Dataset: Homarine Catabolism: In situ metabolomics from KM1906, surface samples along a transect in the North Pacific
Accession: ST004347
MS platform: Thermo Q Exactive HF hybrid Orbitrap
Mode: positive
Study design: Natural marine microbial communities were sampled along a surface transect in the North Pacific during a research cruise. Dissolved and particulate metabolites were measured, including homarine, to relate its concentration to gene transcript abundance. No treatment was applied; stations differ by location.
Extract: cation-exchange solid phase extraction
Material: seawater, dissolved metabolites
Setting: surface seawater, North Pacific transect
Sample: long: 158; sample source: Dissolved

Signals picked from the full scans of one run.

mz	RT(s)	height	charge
141.955	621	4.0e4	-
159.077	621	2.4e4	-
179.064	621	1.8e4	-
222.950	621	1.7e4	-
73.040	621	1.5e4	-
537.167	621	1.5e4	-
186.197	621	1.4e4	-
209.013	622	1.9e4	-
124.100	622	1.7e4	-
158.097	622	1.5e4	-
202.934	622	1.4e4	-
174.113	623	1.4e4	-
157.097	624	1.5e4	-
84.058	625	2.8e4	-
130.123	625	1.6e4	-
122.060	625	1.5e4	-
101.060	626	1.9e4	-
300.977	626	1.9e4	-
92.071	626	1.7e4	-
153.077	626	1.6e4	-
216.067	626	1.5e4	-
186.149	626	1.5e4	-
106.066	626	1.4e4	-
120.066	627	3.6e4	-
140.082	627	2.1e4	-
219.936	627	1.6e4	-
366.109	627	1.6e4	-
223.038	628	2.8e4	-
354.940	628	1.7e4	-
267.003	628	3.5e4	-
196.976	628	2.7e4	-
452.881	628	2.1e4	-
291.069	628	2.0e4	-
476.891	628	1.5e4	-
212.165	628	1.4e4	-
77.039	629	3.1e4	-
150.128	629	1.6e4	-
268.893	629	1.6e4	-
245.021	630	2.6e4	-
133.061	630	1.7e4	-
158.986	631	2.3e4	-
130.134	631	1.8e4	-
257.153	631	1.5e4	-
102.067	632	1.7e4	-
71.050	633	1.9e4	-
98.061	633	1.8e4	-
360.324	633	1.6e4	-
185.117	634	1.6e4	-
200.968	635	2.9e4	-
111.081	635	1.6e4	-
477.869	635	1.5e4	-
416.848	636	5.8e4	-
159.065	636	1.9e4	-
128.144	636	1.6e4	-
314.887	636	1.5e4	-
176.092	637	3.3e4	-
115.076	637	1.6e4	-
77.039	638	3.0e4	-
358.877	638	2.1e4	-
124.041	640	1.7e4	-
116.127	640	1.4e4	-
250.129	641	1.8e4	-
174.113	641	1.7e4	-
127.112	641	1.4e4	-
227.201	642	1.6e4	-
252.145	643	2.8e4	-
360.852	643	2.0e4	-
322.867	643	1.7e4	-
253.946	643	1.5e4	-
113.060	643	1.6e4	-
374.854	643	1.6e4	-
384.359	643	1.5e4	-
101.108	644	4.1e4	-
417.847	644	2.0e4	-
249.013	644	1.9e4	-
188.948	644	1.7e4	-
158.097	644	1.4e4	-
106.052	644	1.4e4	-
456.884	645	2.1e4	-
171.074	646	3.2e4	-
279.975	646	2.3e4	-
189.985	646	2.1e4	-
214.004	647	5.6e4	-
129.041	647	2.4e4	-
154.025	647	1.8e4	-
378.906	647	1.6e4	-
304.900	647	1.6e4	-
164.971	647	1.5e4	-
369.958	648	2.4e4	-
357.099	648	1.8e4	-
109.065	648	1.6e4	-
318.896	648	1.6e4	-
392.961	648	1.5e4	-
447.979	648	1.4e4	-
325.033	649	2.0e4	-
476.892	649	1.8e4	-
193.053	650	5.4e4	-
215.038	650	3.2e4	-
176.007	650	1.7e4	-
303.051	650	1.6e4	-
179.074	651	5.0e4	-
274.932	651	2.2e4	-
529.928	651	2.2e4	-
227.290	651	1.8e4	-
201.038	651	1.5e4	-
250.047	652	2.4e4	-
416.374	652	1.7e4	-
242.223	652	1.5e4	-
385.099	652	1.5e4	-
149.117	653	1.8e4	-
356.280	654	1.4e4	-
171.051	655	4.5e4	-
179.056	655	4.0e4	-
212.040	655	3.4e4	-
213.074	655	2.9e4	-
222.113	655	1.8e4	-
168.123	655	1.5e4	-
133.061	655	1.5e4	-
155.118	655	1.4e4	-
177.030	656	4.3e4	-
343.055	656	4.2e4	-
556.843	656	2.9e4	-
225.135	656	1.9e4	-
288.060	656	1.9e4	-
158.081	656	1.5e4	-
343.154	656	1.4e4	-
366.373	656	1.4e4	-
245.113	657	3.2e4	-
447.347	657	1.7e4	-
185.154	657	1.6e4	-
90.056	658	6.1e4	-
134.101	658	3.6e4	-
243.002	658	2.8e4	-
456.883	658	2.5e4	-
140.126	658	1.8e4	-
123.056	659	3.3e4	-
332.985	659	3.0e4	-
86.097	659	2.7e4	-
122.060	659	1.9e4	-
227.285	659	1.8e4	-
179.064	659	1.8e4	-
136.062	659	1.6e4	-
127.112	659	1.6e4	-
278.012	659	1.6e4	-
116.127	659	1.5e4	-
81.045	660	6.1e4	-
111.056	660	5.4e4	-
96.056	660	4.8e4	-
120.056	660	4.7e4	-
85.052	660	4.6e4	-
137.057	660	3.9e4	-
69.045	660	3.8e4	-
70.041	660	2.8e4	-
107.061	660	2.7e4	-
113.046	660	2.3e4	-
144.081	660	2.2e4	-
110.060	660	1.7e4	-
89.035	660	1.7e4	-
254.101	660	1.6e4	-
117.139	660	1.5e4	-
124.040	660	1.5e4	-
110.072	660	5.7e4	-
159.022	660	2.4e4	-
151.097	660	2.0e4	-
276.978	660	1.9e4	-
121.051	660	1.8e4	-
225.087	660	1.4e4	-
135.067	661	2.2e4	-
212.165	661	2.2e4	-
97.051	661	2.0e4	-
552.871	662	4.6e4	-
354.099	662	4.3e4	-
479.865	662	2.0e4	-
234.134	662	1.9e4	-
125.096	662	1.8e4	-
381.298	662	1.8e4	-
140.144	662	1.8e4	-
335.979	663	4.7e4	-
125.082	663	2.0e4	-
198.149	663	1.7e4	-
115.087	663	1.7e4	-
417.847	663	1.7e4	-
202.180	663	1.6e4	-
477.869	663	1.5e4	-
102.034	663	1.4e4	-
106.066	664	2.0e4	-
321.914	664	1.8e4	-
84.081	664	1.5e4	-
115.051	664	1.5e4	-
138.091	664	1.5e4	-
136.022	665	6.2e4	-
128.107	665	1.6e4	-
149.117	665	1.6e4	-
107.967	666	4.3e4	-
382.131	666	2.8e4	-
353.936	666	2.2e4	-
396.395	666	1.9e4	-
128.144	666	1.4e4	-
150.128	667	1.6e4	-
480.863	667	1.4e4	-
